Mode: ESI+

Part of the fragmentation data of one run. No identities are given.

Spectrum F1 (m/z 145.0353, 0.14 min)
# Peak m/z,RelativeIntensity
56.9653,27
62.9296,21
84.9599,1000
85.9633,20
86.9558,13
97.0077,17
98.0600,14
98.0966,19
99.0441,29
100.1124,11
102.9704,275
103.9556,12
116.9719,11
120.9810,131
121.9662,139
122.0193,257
135.0076,13
138.9916,12

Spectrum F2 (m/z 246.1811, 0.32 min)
# Peak m/z,RelativeIntensity
58.0656,104
60.0812,82
70.0655,259
72.0811,642
84.0445,86
84.0809,429
86.0966,1000
100.0757,167
112.1122,168
113.0347,106
114.0664,115
116.0707,133
129.1023,146
129.1387,102
130.0499,96
130.0863,153
132.0767,89
133.0608,218
146.1654,77
147.0767,94
147.1130,110
148.0606,101
158.0814,106
172.0969,123
186.0874,99
200.1283,122
229.1547,280
246.1831,727

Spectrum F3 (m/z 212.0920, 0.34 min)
# Peak m/z,RelativeIntensity
70.0655,439
84.0810,151
86.0967,30
87.0442,442
108.0445,240
109.0762,40
110.0603,37
110.0714,45
114.0664,63
116.0707,101
120.0808,201
123.0918,63
124.0760,32
125.0710,64
126.0551,413
129.1024,46
130.0864,37
152.0708,70
153.0658,36
166.0861,97
166.0981,68
168.0656,65
176.0708,90
184.0959,118
194.0809,622
195.0750,85
195.1118,48
212.0902,1000

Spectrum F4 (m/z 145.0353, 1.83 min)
# Peak m/z,RelativeIntensity
56.9652,33
84.9598,1000
85.9630,19
86.0965,11
97.0073,20
98.0601,12
98.0965,12
99.0442,35
102.9703,243
120.9809,122
121.9662,52
122.0193,321
138.9914,12

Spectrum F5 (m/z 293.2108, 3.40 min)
# Peak m/z,RelativeIntensity
67.0546,462
69.0703,718
79.0545,364
81.0701,1000
83.0857,348
84.0811,266
91.0542,312
93.0699,479
95.0493,313
95.0858,565
99.0442,350
101.0598,397
105.0701,347
107.0858,535
109.0649,398
119.0859,501
120.0808,616
123.0807,264
133.1014,571
135.1171,318
145.1014,513
147.1169,313
149.0961,158
151.1117,254
159.1170,260
163.1121,163
165.1277,248
275.2009,933

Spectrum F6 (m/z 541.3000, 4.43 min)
# Peak m/z,RelativeIntensity
57.0027,55
70.0656,114
81.0703,119
86.0964,72
95.0639,73
105.0702,71
109.1011,72
119.0860,89
139.1113,98
147.1174,108
150.0915,86
159.1173,80
162.0913,103
177.8170,72
185.0433,77
209.2378,70
355.2656,156
379.2410,113
409.9974,79
457.3044,83
525.9301,73
541.2951,1000

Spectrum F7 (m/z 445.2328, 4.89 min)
# Peak m/z,RelativeIntensity
69.0702,51
72.0177,58
81.0698,72
95.0858,81
105.0694,67
114.1027,101
122.1317,59
135.1170,75
237.8449,54
310.8711,64
427.2468,98
445.2359,1000

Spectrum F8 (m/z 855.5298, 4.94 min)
# Peak m/z,RelativeIntensity
142.1651,23
269.1665,26
447.2483,1000
448.2508,112
465.2519,363

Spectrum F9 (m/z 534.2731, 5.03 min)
# Peak m/z,RelativeIntensity
59.9639,22
81.0701,35
87.0440,44
109.1014,36
126.0222,35
147.1171,42
149.1328,34
229.1430,48
361.1228,29
411.2187,46
429.2338,154
447.2432,346
448.2519,45
465.2530,1000
466.2563,135
483.2634,49
493.2469,107
511.2607,118

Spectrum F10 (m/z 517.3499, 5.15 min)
# Peak m/z,RelativeIntensity
58.0021,37
81.0697,46
94.8643,36
295.1665,43
393.1338,40
425.3518,43
431.2476,59
447.2457,52
448.2443,67
449.2546,67
464.2769,57
465.2543,177
466.2583,160
467.2689,55
517.3533,1000

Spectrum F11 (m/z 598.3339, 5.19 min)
# Peak m/z,RelativeIntensity
83.0857,10
126.0916,13
146.0606,49
162.0551,686
163.0584,14
180.1020,1000
181.1055,227
182.1078,34
190.0499,269
208.0607,457
209.0635,12
303.1704,11
304.1734,26
305.1859,55
306.1895,10

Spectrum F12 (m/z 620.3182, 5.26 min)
# Peak m/z,RelativeIntensity
202.0842,292
230.0426,1000
274.9853,49
315.1671,118
316.1694,54
347.6544,51
620.3233,106

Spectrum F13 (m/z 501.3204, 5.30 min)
# Peak m/z,RelativeIntensity
55.0547,204
95.0855,300
107.0853,202
109.1012,342
119.0857,242
121.1012,214
133.1010,250
135.1170,294
145.1015,198
147.1171,266
149.0962,1000
159.1172,443
161.1330,291
173.1329,261
175.1483,703
183.1172,200
185.1327,505
187.1485,334
199.1485,405
217.1589,204
233.1537,334
245.1535,212
419.2942,273
437.3055,318
455.3170,504
465.2976,223
483.3091,349
501.3147,730

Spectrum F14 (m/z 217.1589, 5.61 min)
# Peak m/z,RelativeIntensity
55.0547,13
61.0918,16
80.9482,121
120.0443,24
128.9516,21
146.9610,19
176.9718,70
194.9823,26
217.1591,1000

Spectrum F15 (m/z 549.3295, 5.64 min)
# Peak m/z,RelativeIntensity
54.0574,15
75.9196,15
89.0351,20
147.1172,19
195.9792,17
217.1594,113
257.1521,33
315.1680,42
363.0868,23
424.2518,33
549.3298,1000

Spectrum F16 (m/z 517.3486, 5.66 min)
# Peak m/z,RelativeIntensity
62.9822,23
81.0231,21
99.8648,21
147.1167,26
184.0733,112
229.1432,41
396.3760,28
431.2478,39
517.3480,1000

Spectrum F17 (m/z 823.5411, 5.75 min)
# Peak m/z,RelativeIntensity
59.0568,22
119.0854,42
129.1744,26
133.8873,28
413.2353,297
430.2403,50
431.2532,1000
432.2598,150
447.2405,50
448.2469,62
449.2582,688
450.2617,49
467.2688,63

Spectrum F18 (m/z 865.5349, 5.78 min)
# Peak m/z,RelativeIntensity
80.9480,612
97.0779,22
104.1073,50
198.8804,24
220.0447,27
357.2784,41
415.2260,36
418.6604,26
437.2637,123
473.2414,328
473.3238,1000
474.3304,86
732.9730,30

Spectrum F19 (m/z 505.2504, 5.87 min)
# Peak m/z,RelativeIntensity
69.8928,41
99.0341,43
122.9380,41
148.0455,42
149.0963,49
437.2641,1000
438.2677,248
452.8167,50
505.2534,171

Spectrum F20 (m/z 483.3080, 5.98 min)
# Peak m/z,RelativeIntensity
70.9254,12
81.0701,19
86.0965,18
95.0856,20
104.1072,163
116.9320,17
133.1013,17
184.0734,168
198.9928,18
311.2560,73
311.7741,15
333.2369,60
335.2970,17
411.3263,129
412.3307,103
429.3336,72
430.3357,28
437.2638,1000
438.2668,153
483.3058,949

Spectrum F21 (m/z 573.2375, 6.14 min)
# Peak m/z,RelativeIntensity
148.0043,115
245.1388,72
275.0499,65
283.7785,70
292.2132,62
323.9348,61
358.7341,67
437.2643,1000
438.2656,125
457.4058,71
489.8185,67
505.2530,100

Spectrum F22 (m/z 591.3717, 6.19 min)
# Peak m/z,RelativeIntensity
104.1072,205
180.1017,92
277.0891,421
301.1541,373
499.3240,220
591.3737,1000

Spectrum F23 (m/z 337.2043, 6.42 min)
# Peak m/z,RelativeIntensity
81.0701,30
95.0861,32
319.1941,197
337.2044,1000

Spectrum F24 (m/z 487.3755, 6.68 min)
# Peak m/z,RelativeIntensity
58.9285,11
80.9480,176
89.9235,12
102.9106,16
487.3771,1000

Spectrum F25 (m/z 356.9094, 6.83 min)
# Peak m/z,RelativeIntensity
79.9328,13
84.8644,13
90.9767,1000
95.0858,22
147.0917,13
158.9642,32
220.9348,573
237.1638,16
288.9216,161

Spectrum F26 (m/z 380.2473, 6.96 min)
# Peak m/z,RelativeIntensity
90.9766,69
201.1153,156
216.1019,151
244.1332,1000
321.2106,260
325.2603,38
339.2210,564
340.2202,37
357.2321,360

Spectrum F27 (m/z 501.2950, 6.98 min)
# Peak m/z,RelativeIntensity
66.9834,14
145.0289,17
159.8291,17
177.0547,102
356.3796,16
401.9922,17
501.2943,1000

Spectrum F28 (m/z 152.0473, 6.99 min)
# Peak m/z,RelativeIntensity
58.0656,181
59.0735,266
78.9994,39
87.0042,234
88.0043,874
88.0231,171
89.0021,111
97.0096,609
98.0073,97
100.0145,136
100.0243,86
105.0032,29
106.0150,34
110.0201,27
111.0202,207
112.0179,22
113.9636,44
115.9643,200
116.9724,40
117.9590,21
118.0360,24
128.0193,128
129.0203,32
130.0172,24
131.9740,24
133.9751,136
138.9801,106
152.0474,1000

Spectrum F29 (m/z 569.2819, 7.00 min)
# Peak m/z,RelativeIntensity
75.9549,33
165.0912,230
220.2425,42
265.8236,38
287.0468,40
501.2959,1000
502.2992,156
532.4385,46

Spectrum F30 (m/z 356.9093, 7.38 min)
# Peak m/z,RelativeIntensity
85.8805,15
90.9767,1000
184.8899,17
191.9234,22
220.9351,518
288.9216,180
341.7978,19

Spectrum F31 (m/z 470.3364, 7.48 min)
# Peak m/z,RelativeIntensity
55.0047,18
62.9822,25
87.0439,20
90.9765,59
119.0022,25
121.8839,27
129.9878,51
280.9025,24
321.2768,477
322.2807,48
456.2751,41
470.3370,1000

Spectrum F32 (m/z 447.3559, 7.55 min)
# Peak m/z,RelativeIntensity
90.9768,420
107.9671,75
115.8431,49
121.0649,301
158.9643,141
184.8892,238
191.1890,68
226.9528,75
299.2736,68
447.3561,1000

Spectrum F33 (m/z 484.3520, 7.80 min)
# Peak m/z,RelativeIntensity
74.0510,44
95.0622,49
321.2776,460
328.8444,46
484.3526,1000

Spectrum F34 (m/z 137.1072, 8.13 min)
# Peak m/z,RelativeIntensity
128.9507,55
137.1073,1000

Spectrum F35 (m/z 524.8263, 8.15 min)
# Peak m/z,RelativeIntensity
90.9765,120
143.0565,80
166.8438,62
184.8891,1000
190.9973,79
228.1094,72
252.8762,647
301.8464,71
320.8644,285
482.0739,81

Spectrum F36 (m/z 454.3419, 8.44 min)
# Peak m/z,RelativeIntensity
90.9766,45
172.0498,127
214.0985,22
236.9707,22
305.2802,39
454.3420,1000
